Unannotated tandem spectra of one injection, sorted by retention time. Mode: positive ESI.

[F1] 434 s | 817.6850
759.6349=1.000
817.6733=0.395
184.0728=0.285
758.5167=0.093
759.5590=0.048

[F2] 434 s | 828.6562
770.6038=1.000
828.6504=0.294
184.0725=0.153

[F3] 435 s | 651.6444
534.5245=1.000
264.2695=0.378
552.5378=0.326
651.6378=0.156
516.5085=0.074
282.2803=0.044

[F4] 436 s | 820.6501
762.5994=1.000
184.0740=0.204

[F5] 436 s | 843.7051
785.6519=1.000
184.0734=0.195
843.6983=0.160

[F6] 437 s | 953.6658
759.6347=1.000
953.6699=0.234
184.0726=0.151

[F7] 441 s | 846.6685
788.6134=1.000
184.0745=0.133

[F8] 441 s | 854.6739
796.6195=1.000
854.6712=0.150
184.0741=0.114

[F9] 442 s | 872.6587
872.6514=1.000
814.6301=0.342
184.0744=0.166
813.6618=0.023

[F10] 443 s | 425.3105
425.3136=1.000
162.9462=0.272
416.3054=0.197
262.2525=0.162
264.2734=0.078
222.0176=0.076
240.0372=0.033
86.0959=0.031
307.2057=0.030
184.0710=0.023
347.8564=0.016
180.9518=0.013
136.9294=0.013
240.0288=0.013

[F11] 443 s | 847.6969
789.6183=1.000
184.0733=0.158
788.6115=0.089

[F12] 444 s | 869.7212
811.6664=1.000
184.0731=0.177
869.7149=0.149

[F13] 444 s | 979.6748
785.6489=1.000
979.6782=0.188
184.0732=0.138

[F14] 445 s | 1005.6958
811.6657=1.000
1005.6896=0.228
184.0732=0.145
811.5916=0.034

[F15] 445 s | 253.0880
195.0372=1.000
116.9689=0.687
59.0634=0.402
253.0906=0.093
134.9789=0.060

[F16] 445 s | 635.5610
600.5072=1.000
618.5179=0.498
338.2779=0.287
337.2733=0.222
340.2951=0.073
339.2917=0.061
336.2648=0.055
335.2585=0.051

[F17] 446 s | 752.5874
361.2750=1.000
392.2931=0.650
611.5403=0.423
484.2836=0.111
734.5522=0.053
307.2992=0.051
294.3172=0.045
203.1804=0.039
269.2271=0.034
466.3317=0.031

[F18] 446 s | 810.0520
184.0736=1.000
751.5251=0.328
627.5311=0.228
750.5765=0.167
626.5827=0.081
807.6334=0.064
605.5480=0.059
785.6631=0.051
786.6652=0.035
146.9799=0.034

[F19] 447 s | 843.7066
785.6516=1.000
184.0735=0.222
785.5723=0.046

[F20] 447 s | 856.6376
798.6345=1.000
856.6462=0.959
184.0732=0.197

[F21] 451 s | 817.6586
759.5723=1.000
184.0737=0.385
758.5733=0.114
185.0765=0.088
186.0785=0.050

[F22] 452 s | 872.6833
814.6323=1.000
184.0738=0.121

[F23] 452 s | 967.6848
773.6514=1.000
967.6805=0.209
184.0731=0.140

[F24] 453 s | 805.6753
184.0733=1.000
747.6097=0.880
746.6121=0.142
736.5677=0.094
795.6309=0.081
746.5734=0.072
612.5746=0.071
622.4810=0.057
185.0756=0.053
789.6159=0.049
796.6115=0.047
788.6176=0.047
803.0304=0.047
746.4702=0.042

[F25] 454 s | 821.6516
821.6435=1.000
762.5751=0.224
638.5836=0.107
763.5974=0.060
184.0729=0.016

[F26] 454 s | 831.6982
831.6870=1.000
773.6500=0.564
184.0735=0.274

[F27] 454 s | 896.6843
838.6284=1.000
837.5750=0.135
184.0732=0.080
713.5863=0.042

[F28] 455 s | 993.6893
799.6604=1.000
993.6914=0.252
184.0736=0.122
798.6382=0.036

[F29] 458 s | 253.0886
195.0363=1.000
116.9683=0.720
59.0630=0.431
253.0903=0.098
134.9789=0.066

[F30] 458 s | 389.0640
195.0357=1.000
116.9680=0.261
371.0519=0.210
389.0646=0.072
134.9783=0.039

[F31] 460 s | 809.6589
750.5753=1.000
626.5822=0.475
791.6606=0.299
615.4956=0.230
184.0732=0.117
629.6023=0.107
217.0176=0.054
626.5146=0.049
611.5962=0.043
751.6316=0.041

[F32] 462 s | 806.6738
748.6169=1.000
184.0731=0.213

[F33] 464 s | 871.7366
813.6804=1.000
184.0735=0.184
871.7336=0.129

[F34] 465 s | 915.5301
721.5103=1.000
253.0899=0.451
721.4824=0.313
195.0359=0.154
836.6351=0.153
836.6578=0.134
857.4776=0.126
721.4594=0.124
824.6278=0.114
833.6312=0.076
857.6251=0.058
816.6954=0.057
721.6039=0.044
59.0606=0.043

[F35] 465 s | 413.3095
413.3145=1.000
293.0021=0.482
232.9811=0.365
162.9474=0.191
311.0175=0.115
404.3128=0.115
404.2967=0.107
250.9907=0.094
353.0654=0.072
353.0367=0.056
148.8847=0.045
383.7706=0.043
180.9516=0.040
264.2678=0.037

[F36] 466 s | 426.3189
426.3164=1.000
162.9473=0.175
417.3149=0.134
264.2678=0.116
222.0174=0.033
404.3211=0.024
374.3726=0.023
118.9200=0.021
184.0728=0.019
417.8198=0.017
307.2031=0.014
180.9616=0.012
417.3465=0.011
86.0998=0.009

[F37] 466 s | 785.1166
184.0735=1.000
644.5936=0.106
643.5898=0.089
185.0775=0.048
708.5276=0.037
125.0009=0.037

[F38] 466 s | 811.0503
751.5784=1.000
627.5854=0.624
184.0723=0.198
626.5927=0.072
750.5788=0.061
752.5834=0.044

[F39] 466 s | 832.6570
832.6574=1.000
774.6331=0.887
184.0727=0.131
612.6088=0.048
803.1255=0.036

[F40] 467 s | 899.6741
899.6675=1.000
841.6505=0.159
184.0734=0.074
840.6136=0.025
839.6042=0.021
896.7541=0.020
869.6161=0.013
237.0822=0.012
839.6361=0.011
185.0706=0.010
869.6570=0.008
782.6616=0.008
86.0977=0.007
896.8198=0.006

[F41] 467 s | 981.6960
787.6677=1.000
981.6897=0.206
184.0731=0.136

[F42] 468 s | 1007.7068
813.6835=1.000
1007.7109=0.187
184.0731=0.123

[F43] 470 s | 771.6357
771.6281=1.000
630.6150=0.909
612.6066=0.306
753.6248=0.127
264.2682=0.058
710.5831=0.035

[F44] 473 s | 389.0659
195.0366=1.000
116.9683=0.262
371.0555=0.186
389.0648=0.057
134.9792=0.035

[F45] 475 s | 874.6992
816.6754=1.000
184.0732=0.445
815.6891=0.066
815.5845=0.034

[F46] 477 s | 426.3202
426.3211=1.000
417.3153=0.182
162.9467=0.134
262.2535=0.068
222.0183=0.039
411.3183=0.025
264.2688=0.025
184.0739=0.025
180.9562=0.019
136.9306=0.016
118.9212=0.011
404.3098=0.010
240.0304=0.009
409.2912=0.009

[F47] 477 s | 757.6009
757.5904=1.000
338.2773=0.160
337.2749=0.146
616.5776=0.098
421.3274=0.096
420.3235=0.077
184.0725=0.045
739.5903=0.017
461.2834=0.013
755.1820=0.011
563.4413=0.011
552.6280=0.010
366.3122=0.008
461.3061=0.008

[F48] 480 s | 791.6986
184.0728=1.000
185.0766=0.283
195.0344=0.129
186.0780=0.081
606.5583=0.059
196.0396=0.044

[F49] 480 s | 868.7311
810.5964=1.000
184.0733=0.435
808.6888=0.091
185.0795=0.037
809.1201=0.032
792.6709=0.031
836.6635=0.031

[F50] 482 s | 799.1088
411.0475=1.000
217.0187=0.609
184.0743=0.431
605.0767=0.266
799.1025=0.183
781.0813=0.063
587.0486=0.041
617.5129=0.038
618.6176=0.035
587.0721=0.032

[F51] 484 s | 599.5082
599.5124=1.000
59.0634=0.244
564.5077=0.068
195.0291=0.013
433.3255=0.013

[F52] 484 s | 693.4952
693.4971=1.000
633.4699=0.514
321.2096=0.275
377.2430=0.089
576.5681=0.080
295.1921=0.059
339.2207=0.048
594.5776=0.036
236.2352=0.023
499.4427=0.021

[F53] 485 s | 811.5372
617.5105=1.000
793.6724=0.834
217.0182=0.441
631.6173=0.337
811.5413=0.303
184.0737=0.209
262.2547=0.090
613.6097=0.083
263.2560=0.066
752.5865=0.053
630.6154=0.049
649.6328=0.040

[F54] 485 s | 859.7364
801.6830=1.000
859.7280=0.208
184.0734=0.187

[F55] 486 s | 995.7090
801.6840=1.000
995.7085=0.252
184.0731=0.143

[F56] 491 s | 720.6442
720.6428=1.000
579.5340=0.848
603.5916=0.341
100.1129=0.253
184.0742=0.110
621.5952=0.092
660.4922=0.091
602.5772=0.064
262.2502=0.050
321.2130=0.037
263.2567=0.035
369.3455=0.029
585.5766=0.027

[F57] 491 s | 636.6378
636.6380=1.000
618.6218=0.425
59.0626=0.205
601.5205=0.184
264.2689=0.159
619.5348=0.083
430.3769=0.075
339.2865=0.074
337.2785=0.073
600.6047=0.046
250.2585=0.020
578.5889=0.019
252.2670=0.019
442.9850=0.016

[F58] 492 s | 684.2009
684.2009=1.000
429.0884=0.274
341.0174=0.171
355.0706=0.106
221.0842=0.045
281.0517=0.031
266.9992=0.027
400.9888=0.024
207.0319=0.018
359.0284=0.015
489.0522=0.014
147.0661=0.010
295.1097=0.009

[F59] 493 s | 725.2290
621.0392=1.000
725.2265=0.717
427.0096=0.327
603.0350=0.260
603.0095=0.170
59.0638=0.133
643.5230=0.129
664.9800=0.092
324.9031=0.090
445.0331=0.085
448.9906=0.079
665.0057=0.066
643.5576=0.046
195.0339=0.046

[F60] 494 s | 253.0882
195.0374=1.000
116.9692=0.734
59.0637=0.446
253.0913=0.098
134.9792=0.072
114.9528=0.031

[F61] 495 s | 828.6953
828.6877=1.000
810.6776=0.348
184.0736=0.188
648.6207=0.138
630.6144=0.125
264.2693=0.047
618.6174=0.023
816.7053=0.020
632.6318=0.018
815.6962=0.018
817.6998=0.016
666.6401=0.015
185.0772=0.014
818.7038=0.011

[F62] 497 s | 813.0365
184.0729=1.000
787.6760=0.165
632.6295=0.133
794.6844=0.123
185.0760=0.089
779.6248=0.084
778.6057=0.077
809.6121=0.065
810.6534=0.059
809.6439=0.059
654.6240=0.044
788.6769=0.042
778.6340=0.042
750.5722=0.041

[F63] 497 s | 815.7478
184.0736=1.000
797.6870=0.288
813.0901=0.144
125.0005=0.096
184.9634=0.070
185.0686=0.069
184.8506=0.056
185.1698=0.047
86.0980=0.040

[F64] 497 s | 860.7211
802.6680=1.000
184.0735=0.127
719.6324=0.063
816.6988=0.032

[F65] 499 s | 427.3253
427.3267=1.000
418.3204=0.320
162.9480=0.177
264.2707=0.123
418.8359=0.037
406.3342=0.034
232.9958=0.025
86.0961=0.025
180.9589=0.024
240.0305=0.023
195.0440=0.022
324.3206=0.020
217.0170=0.019
222.0174=0.019

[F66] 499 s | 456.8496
427.3289=1.000
396.9860=0.333
418.3239=0.257
427.8272=0.229
314.9885=0.208
162.9478=0.149
264.2640=0.126
397.0067=0.102
232.9863=0.088
426.8343=0.086
426.8038=0.059
250.9906=0.050
428.1188=0.043
359.9519=0.040

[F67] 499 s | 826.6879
815.6968=1.000
778.6071=0.343
184.0735=0.299
654.6100=0.167
816.6985=0.102
779.6132=0.039

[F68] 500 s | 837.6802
837.6766=1.000
778.6049=0.258
654.6147=0.130
834.9918=0.010

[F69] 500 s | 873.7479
815.6953=1.000
184.0740=0.178
873.7496=0.137

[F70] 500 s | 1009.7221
815.6963=1.000
1009.7221=0.240
184.0738=0.134

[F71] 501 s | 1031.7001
837.6795=1.000
1031.7076=0.188
778.6082=0.122
1014.7849=0.045
654.6165=0.032

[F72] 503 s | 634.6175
616.5996=1.000
262.2514=0.345
634.6118=0.228
598.5882=0.100
250.2534=0.090
280.2632=0.047
264.2685=0.039

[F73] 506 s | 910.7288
852.6825=1.000
492.3719=0.116
184.0731=0.085
850.6431=0.035

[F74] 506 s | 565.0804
371.0538=1.000
195.0361=0.259
329.0078=0.116
565.0801=0.079
310.9962=0.045
353.0432=0.033

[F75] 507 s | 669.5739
669.5640=1.000
59.0627=0.176
651.6440=0.038
195.0347=0.037
633.6280=0.035
475.4209=0.027
301.2872=0.019
543.5508=0.014
237.0790=0.012
370.3531=0.012
389.3851=0.009
217.0263=0.009
634.5591=0.008
302.3096=0.005

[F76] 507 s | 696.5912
581.5396=1.000
696.5836=0.654
369.3528=0.166
679.4235=0.096
579.5386=0.084
381.3093=0.051
511.2517=0.049
100.1117=0.041
661.5624=0.041
623.3780=0.034

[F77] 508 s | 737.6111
737.6114=1.000
579.5311=0.200
59.0630=0.051
370.3525=0.046
702.5725=0.041
720.5814=0.033
720.5562=0.031
179.0041=0.027
369.3464=0.025
684.5677=0.022
620.6418=0.021
579.5731=0.019
431.2836=0.018
264.2673=0.016

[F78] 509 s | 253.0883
195.0360=1.000
116.9685=0.786
59.0632=0.459
253.0886=0.131
134.9782=0.076
88.9376=0.032
114.9528=0.032

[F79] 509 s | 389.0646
195.0360=1.000
116.9681=0.284
371.0546=0.199
389.0648=0.068
134.9788=0.046

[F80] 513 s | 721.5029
604.5986=1.000
721.4927=0.909
622.6113=0.292
264.2688=0.205
236.2388=0.074
586.5920=0.068
580.5319=0.065
370.3520=0.038
369.3514=0.035
586.6166=0.034
451.2236=0.031

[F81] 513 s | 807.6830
807.6849=1.000
747.6039=0.281
184.0725=0.130
624.5745=0.089
748.5591=0.082
59.0634=0.078
748.4996=0.069
747.5637=0.062
745.5210=0.060
624.5392=0.042
332.3047=0.040
748.5342=0.037
747.5256=0.034
643.0258=0.032

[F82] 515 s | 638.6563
603.5299=1.000
339.2902=0.673
621.3185=0.600
620.6210=0.302
565.2640=0.189
59.0622=0.183
621.5399=0.170
311.2821=0.147
365.2846=0.116
283.2577=0.102
621.3658=0.095
509.2077=0.077
279.1241=0.076
621.2831=0.076

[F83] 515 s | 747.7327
630.6164=1.000
648.6256=0.318
264.2661=0.190
612.6133=0.127
370.3497=0.091
369.3549=0.085
262.2505=0.065
431.3390=0.052
184.0746=0.052
687.5743=0.038
430.3340=0.038
600.5983=0.031

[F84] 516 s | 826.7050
808.6932=1.000
646.6448=0.401
264.2694=0.135
628.6411=0.134
184.0723=0.072
664.6556=0.051
278.2811=0.048

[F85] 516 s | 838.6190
644.5938=1.000
779.6187=0.660
655.6166=0.479
779.5876=0.292
761.5131=0.117
820.6955=0.105
217.0187=0.103
654.6135=0.093
184.0746=0.092
778.5975=0.073
773.5627=0.062
835.9305=0.059
821.6230=0.047
791.5457=0.046

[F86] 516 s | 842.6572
842.6535=1.000
195.0356=0.836
184.0733=0.152
630.6069=0.050
116.9668=0.037
784.5643=0.036

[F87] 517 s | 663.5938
369.3511=1.000
645.6362=0.993
495.2675=0.312
278.2861=0.289
295.2307=0.221
551.3343=0.201
627.6339=0.170
607.3932=0.166
477.4427=0.144
279.2840=0.130
279.2968=0.112
277.2141=0.108
161.1319=0.091
266.2912=0.077

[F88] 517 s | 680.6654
663.4440=1.000
680.6625=0.859
607.3878=0.324
495.2634=0.223
551.3294=0.201
59.0627=0.100
621.0406=0.071
369.3489=0.062
439.2038=0.061
645.5639=0.056
622.5939=0.036
663.5855=0.034

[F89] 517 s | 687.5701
369.3548=1.000
319.2439=0.169
669.5565=0.136
319.2292=0.122
627.4142=0.118
408.3258=0.085
433.3450=0.066
123.1134=0.058
177.1100=0.056
685.3370=0.055
679.4199=0.055
652.5422=0.054
627.4250=0.053
149.1305=0.038

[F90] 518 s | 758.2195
758.2201=1.000
281.0511=0.193
503.1046=0.140
429.0876=0.101
341.0173=0.094
415.0356=0.069
355.0713=0.060
221.0836=0.045
184.0734=0.042
147.0658=0.019
207.0308=0.016
299.0628=0.016
326.9625=0.015
725.1913=0.011

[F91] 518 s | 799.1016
411.0458=1.000
217.0178=0.579
605.0740=0.318
799.1015=0.172
59.0630=0.082
587.0557=0.081
393.0387=0.032

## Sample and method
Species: Homo sapiens
This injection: method: QTOF positive mode; material: blood plasma; clinical group: treatment-resistant depression; treatment: electroconvulsive therapy; time: baseline before first ECT
Title: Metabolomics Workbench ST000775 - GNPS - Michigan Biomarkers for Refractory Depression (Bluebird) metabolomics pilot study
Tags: Metabolomics Workbench, ST000775, MS analysis
